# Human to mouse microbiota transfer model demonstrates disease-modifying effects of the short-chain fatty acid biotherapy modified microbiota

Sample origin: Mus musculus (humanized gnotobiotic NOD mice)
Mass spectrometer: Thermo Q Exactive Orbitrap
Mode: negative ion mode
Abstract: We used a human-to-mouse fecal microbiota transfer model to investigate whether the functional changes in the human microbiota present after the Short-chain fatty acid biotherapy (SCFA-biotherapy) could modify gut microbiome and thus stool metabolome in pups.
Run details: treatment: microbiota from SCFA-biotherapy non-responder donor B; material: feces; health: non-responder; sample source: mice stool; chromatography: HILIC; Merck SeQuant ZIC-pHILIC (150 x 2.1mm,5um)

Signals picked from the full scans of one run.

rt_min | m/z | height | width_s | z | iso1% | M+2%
8.14 | 318.167 | 4.5e5 | 30 | - | - | -
8.14 | 118.981 | 4.0e5 | 7 | - | - | -
8.14 | 250.083 | 3.9e5 | 6 | - | - | -
8.15 | 111.020 | 1.9e6 | 14 | - | - | -
8.15 | 199.072 | 1.4e6 | 44 | - | - | -
8.15 | 675.388 | 1.2e6 | 22 | 1 | 45 | -
8.15 | 277.217 | 7.1e5 | 42 | - | - | -
8.15 | 356.134 | 4.7e5 | 14 | - | - | -
8.15 | 633.293 | 4.6e5 | 10 | - | - | -
8.15 | 595.129 | 4.4e5 | 15 | - | - | -
8.15 | 180.030 | 4.0e5 | 10 | - | - | -
8.17 | 216.059 | 1.2e6 | 20 | - | - | -
8.17 | 207.039 | 9.4e5 | 14 | - | - | -
8.17 | 258.062 | 6.1e5 | 18 | - | - | -
8.17 | 239.103 | 5.7e5 | 5 | - | - | -
8.17 | 248.092 | 5.4e5 | 13 | - | - | -
8.17 | 254.114 | 4.4e5 | 34 | - | - | -
8.17 | 381.130 | 4.4e5 | 6 | - | - | -
8.17 | 337.092 | 4.2e5 | 24 | - | - | -
8.17 | 247.028 | 4.2e5 | 16 | - | - | -
8.17 | 351.181 | 3.9e5 | 13 | - | - | -
8.17 | 329.183 | 3.6e5 | 9 | - | - | -
8.17 | 357.082 | 3.6e5 | 23 | - | - | -
8.17 | 164.986 | 3.3e5 | 7 | - | - | -
8.17 | 211.097 | 3.2e5 | 9 | - | - | -
8.17 | 381.167 | 2.9e5 | 8 | - | - | -
8.17 | 466.135 | 2.6e5 | 9 | - | - | -
8.18 | 344.133 | 4.3e5 | 24 | - | - | -
8.18 | 379.151 | 4.2e5 | 10 | - | - | -
8.18 | 302.034 | 4.1e5 | 10 | - | - | -
8.18 | 358.113 | 4.0e5 | 9 | - | - | -
8.18 | 310.128 | 3.5e5 | 5 | - | - | -
8.20 | 232.047 | 7.6e5 | 13 | - | - | -
8.20 | 286.129 | 6.9e5 | 42 | - | - | -
8.20 | 247.061 | 5.3e5 | 17 | - | - | -
8.20 | 303.109 | 4.4e5 | 6 | - | - | -
8.20 | 450.140 | 4.0e5 | 11 | - | - | -
8.20 | 325.140 | 3.9e5 | 18 | - | - | -
8.20 | 243.114 | 3.0e5 | 6 | - | - | -
8.20 | 302.124 | 3.0e5 | 17 | - | - | -
